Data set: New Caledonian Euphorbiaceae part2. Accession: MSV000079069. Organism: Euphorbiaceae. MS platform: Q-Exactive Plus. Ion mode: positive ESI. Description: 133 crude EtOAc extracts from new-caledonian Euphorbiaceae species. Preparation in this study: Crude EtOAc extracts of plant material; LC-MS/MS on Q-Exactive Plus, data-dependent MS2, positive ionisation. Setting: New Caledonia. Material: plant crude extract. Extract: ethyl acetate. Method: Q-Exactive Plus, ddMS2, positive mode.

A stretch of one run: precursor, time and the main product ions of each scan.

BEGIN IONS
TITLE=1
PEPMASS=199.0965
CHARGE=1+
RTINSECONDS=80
74.0969 6
91.0546 12
93.0702 26
95.0496 4
103.0544 8
119.0492 3
121.0649 38
125.0598 3
128.9509 4
137.0599 3
138.0677 4
139.0752 5
140.0466 2
148.0520 3
149.0596 14
151.0389 3
166.0624 23
167.0701 20
174.9848 5
181.0858 100
182.0890 7
END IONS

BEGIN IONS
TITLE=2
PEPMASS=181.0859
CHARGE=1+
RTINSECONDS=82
61.0113 6
65.0393 6
79.0217 4
84.9602 21
91.0546 22
93.0703 37
95.0494 6
103.0545 12
110.0365 5
119.0494 5
121.0649 49
125.0596 6
148.0518 6
149.0597 13
152.9516 7
153.0545 6
157.0108 9
159.0059 5
166.0623 33
171.0652 7
174.9849 8
181.0857 100
END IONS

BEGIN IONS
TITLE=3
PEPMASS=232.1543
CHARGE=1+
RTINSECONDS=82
55.0549 5
63.9765 8
69.0705 4
83.0496 3
96.0809 5
101.0597 6
114.0915 100
115.0755 3
115.0951 4
132.1019 17
214.1434 25
END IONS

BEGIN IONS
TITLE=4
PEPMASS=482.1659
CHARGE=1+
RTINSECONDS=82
81.0342 2
96.0812 2
106.0654 26
108.0811 14
109.0287 3
123.0685 2
124.0757 18
134.0602 14
136.0757 3
151.0389 93
152.0426 3
152.0705 100
153.0736 2
169.0499 2
170.0809 36
464.1528 2
END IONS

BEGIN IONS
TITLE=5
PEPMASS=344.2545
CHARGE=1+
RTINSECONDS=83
89.0601 8
96.0811 6
114.0915 100
115.0951 2
131.1179 20
133.0860 2
195.1489 2
214.1436 3
227.1750 32
228.1592 11
244.2017 13
326.2436 13
327.2260 11
END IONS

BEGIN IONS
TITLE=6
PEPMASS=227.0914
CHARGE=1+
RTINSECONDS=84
55.0185 3
73.0290 40
95.0496 2
114.0916 3
123.0442 9
140.0468 39
155.0702 35
156.0735 2
167.0034 4
167.0703 2
179.0692 3
181.0494 100
181.0831 4
182.0529 6
209.0807 13
END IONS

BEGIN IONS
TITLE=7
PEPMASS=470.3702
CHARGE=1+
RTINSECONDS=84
64.0629 12
96.0811 24
113.1073 8
114.0915 100
131.1179 21
209.1647 49
226.1913 19
227.1753 90
228.1593 15
228.1792 7
244.2018 49
322.2482 33
339.2744 13
340.2588 39
341.2608 6
357.2856 44
358.2899 7
435.3335 8
452.3585 18
453.3424 25
454.3446 6
470.3695 54
END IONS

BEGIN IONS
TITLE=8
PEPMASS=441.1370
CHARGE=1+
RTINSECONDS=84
65.0888 1
113.0217 2
131.1344 1
146.0599 2
148.0398 1
155.1195 1
172.0395 7
185.0419 6
201.0364 1
204.0763 2
229.0686 2
268.0022 2
279.1207 3
309.0941 20
310.0152 1
310.0960 1
317.0838 34
322.0089 1
333.8063 1
340.7379 1
441.1305 100
END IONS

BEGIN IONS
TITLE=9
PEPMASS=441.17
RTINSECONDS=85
64.9327 23
83.0110 4
95.0109 17
96.0186 7
112.0132 7
113.0213 26
126.0291 6
141.0523 6
157.0468 4
172.0400 6
185.0421 40
201.0368 27
202.0450 13
203.0521 13
204.0753 49
205.0828 13
229.0689 13
243.0845 5
259.0779 30
279.1197 35
309.0940 62
317.0838 100
END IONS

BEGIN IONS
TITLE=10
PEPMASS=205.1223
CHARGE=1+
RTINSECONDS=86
81.0701 17
84.9600 20
91.0546 10
93.0703 15
95.0858 20
99.0447 33
105.0700 19
107.0859 30
117.0700 17
119.0857 100
125.0596 20
131.0855 16
133.1011 28
135.0808 16
145.1012 22
147.0802 22
159.1170 82
163.1117 40
177.1277 40
182.9139 18
187.1121 30
205.1220 98
END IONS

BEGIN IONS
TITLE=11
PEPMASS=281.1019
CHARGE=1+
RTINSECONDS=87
55.0185 14
63.9476 22
81.0340 100
176.0832 12
178.0624 11
181.0858 12
191.0703 30
192.0779 21
195.1018 11
197.0812 9
204.0781 37
205.0501 11
206.0573 17
209.0805 11
219.0653 17
220.0728 26
221.0808 61
234.0884 17
235.0960 20
248.0674 10
250.0832 13
263.0917 30
END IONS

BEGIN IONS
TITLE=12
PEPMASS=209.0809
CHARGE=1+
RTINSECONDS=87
121.0647 10
136.0518 5
149.0597 5
149.0965 3
151.0753 9
163.0389 6
166.0624 35
167.0704 14
177.0544 7
178.0624 100
179.0339 31
179.0661 8
181.0496 6
181.0857 26
184.9695 3
185.9279 10
185.9652 4
186.9279 3
194.0574 88
195.0608 6
203.9382 23
209.0792 20
END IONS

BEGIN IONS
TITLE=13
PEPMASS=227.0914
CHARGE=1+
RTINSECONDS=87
109.0652 7
121.0652 6
135.0442 6
137.0596 7
139.0753 16
149.0598 4
151.0754 4
152.0471 9
155.0700 7
163.0389 6
166.0625 20
167.0034 6
167.0703 100
168.0733 5
177.0546 5
178.0624 60
179.0663 5
181.0858 20
183.0657 6
195.0654 13
196.0732 4
209.0807 23
END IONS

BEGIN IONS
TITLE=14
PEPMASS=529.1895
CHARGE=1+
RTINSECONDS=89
65.0775 5
65.0810 3
169.0465 1
194.2064 1
204.1829 1
242.2873 1
275.0744 2
335.0935 2
397.1474 21
513.8201 2
529.1887 100
END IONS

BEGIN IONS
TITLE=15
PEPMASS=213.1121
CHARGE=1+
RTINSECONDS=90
88.0761 9
103.0543 4
105.0699 3
107.0494 53
108.0527 3
131.0495 3
135.0805 18
145.0760 3
154.0622 2
163.0753 29
167.0702 100
168.0739 7
180.0776 4
195.1016 9
END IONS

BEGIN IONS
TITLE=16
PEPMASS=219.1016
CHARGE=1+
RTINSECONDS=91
61.0112 5
129.0700 15
131.0855 31
134.9559 10
141.0698 16
150.9510 9
157.0111 12
157.0648 19
158.0727 8
159.0065 23
159.0804 33
169.0646 12
174.0675 44
175.0750 10
186.0674 13
187.0744 5
189.0909 100
190.0941 8
191.1064 5
192.9621 13
201.0908 37
219.1014 39
END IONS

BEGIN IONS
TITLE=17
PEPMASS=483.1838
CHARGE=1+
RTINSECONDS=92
64.9361 16
127.0369 4
135.9939 3
169.0471 5
213.0720 3
215.0538 5
218.2599 3
317.0841 12
351.1411 6
441.1355 16
483.1835 100
END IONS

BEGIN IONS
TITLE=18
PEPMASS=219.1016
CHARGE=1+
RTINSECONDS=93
129.0700 16
131.0856 33
132.0891 5
134.9562 6
141.0699 19
150.9508 5
157.0647 18
158.0723 9
159.0805 32
160.0839 7
169.0646 14
170.0709 7
174.0675 53
175.0728 17
186.0675 13
189.0909 100
190.0943 26
191.1075 5
192.9620 9
201.0909 34
202.0941 11
219.1015 33
END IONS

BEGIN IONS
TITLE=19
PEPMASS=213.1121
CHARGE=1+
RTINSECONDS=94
88.0761 6
98.0604 3
103.0546 4
105.0702 3
107.0494 47
108.0527 2
135.0804 17
163.0753 27
164.0788 2
167.0702 100
168.0743 6
180.0777 3
195.1015 9
END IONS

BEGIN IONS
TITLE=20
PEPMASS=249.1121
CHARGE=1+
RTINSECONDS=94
63.9973 15
129.0699 23
131.0856 40
143.0855 12
145.0645 8
157.0650 17
159.0803 80
161.0961 29
170.0724 8
170.9137 10
171.0803 18
173.0597 8
187.0753 57
188.9247 13
189.0909 34
199.0751 8
201.1274 10
204.0780 36
213.1277 7
216.0780 13
231.1012 21
249.1118 100
END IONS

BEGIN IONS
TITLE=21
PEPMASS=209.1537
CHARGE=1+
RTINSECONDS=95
57.0706 4
71.0498 4
81.0704 4
85.0654 2
93.0704 4
95.0496 11
95.0862 2
99.0444 22
107.0859 2
109.0651 100
110.0684 5
111.0808 3
123.0808 3
133.1013 7
135.0805 5
151.1119 2
153.0910 16
173.1324 5
185.9277 3
191.1431 6
203.9385 5
209.1535 5
END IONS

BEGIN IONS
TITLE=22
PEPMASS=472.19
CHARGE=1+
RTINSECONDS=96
65.0513 6
83.0108 3
95.0107 7
96.0184 4
112.0130 7
113.0210 17
126.0290 4
185.0421 14
201.0363 9
202.0440 4
203.0526 9
219.0627 6
234.0861 100
235.0903 26
259.0784 22
277.1048 12
278.1089 4
309.1310 6
440.1634 5
441.1717 18
442.1740 7
472.1880 32
END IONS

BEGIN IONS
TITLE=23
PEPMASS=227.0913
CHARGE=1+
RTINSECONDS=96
55.0186 4
73.0290 43
95.0495 2
123.0443 10
140.0468 41
155.0702 36
156.0736 2
179.0697 3
181.0494 100
182.0529 7
209.0808 14
END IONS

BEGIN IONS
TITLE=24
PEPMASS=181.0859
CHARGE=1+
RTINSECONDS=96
61.0114 5
65.0392 5
84.9602 19
91.0547 15
93.0703 25
103.0546 10
119.0495 4
121.0650 39
121.1011 5
125.0601 6
135.0806 4
136.9523 4
138.0675 6
148.0520 12
149.0598 13
152.9512 5
153.0547 6
157.0108 10
166.0624 23
171.0649 6
174.9850 7
181.0858 100
END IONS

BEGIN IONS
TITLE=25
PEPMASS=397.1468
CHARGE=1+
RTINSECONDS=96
107.1161 2
189.0534 3
348.7022 3
378.2364 25
379.2389 5
397.1461 100
END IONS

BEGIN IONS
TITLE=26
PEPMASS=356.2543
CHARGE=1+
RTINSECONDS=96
85.0653 11
96.0812 7
113.0599 10
113.1076 3
114.0916 100
115.0948 3
131.1179 9
190.1224 5
207.1495 3
208.1331 20
226.1904 3
227.1751 11
228.1591 2
244.2016 5
END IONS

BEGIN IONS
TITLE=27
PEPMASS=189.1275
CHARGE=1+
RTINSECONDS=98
64.9817 3
69.0341 5
79.0216 5
91.0546 3
105.0701 11
107.0856 4
119.0857 19
130.0777 3
131.0858 7
133.1011 10
143.0858 6
144.9470 7
145.1011 20
147.0805 10
147.1167 31
156.0932 38
159.1168 16
161.1327 5
171.1167 74
172.1198 6
174.1039 11
189.1273 100
END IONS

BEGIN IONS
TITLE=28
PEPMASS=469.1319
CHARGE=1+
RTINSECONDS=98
63.8830 5
175.0365 14
185.0418 8
229.0681 8
317.0842 100
318.0871 9
337.0891 14
469.1309 75
END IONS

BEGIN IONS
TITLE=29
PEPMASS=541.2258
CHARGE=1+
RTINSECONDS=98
229.1197 1
247.1317 1
317.0840 2
335.0938 5
409.1831 13
410.1869 1
417.1373 5
541.2253 100
END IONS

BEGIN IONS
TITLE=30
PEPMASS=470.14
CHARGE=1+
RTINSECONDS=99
114.0911 2
119.0785 2
167.0326 3
175.0367 14
185.0422 7
189.0523 9
227.1754 2
229.0682 7
234.0853 21
245.0849 2
259.0782 7
263.0957 7
277.1046 2
317.0843 100
318.0871 25
319.0880 2
337.0885 14
395.1283 2
441.1719 3
470.1335 32
END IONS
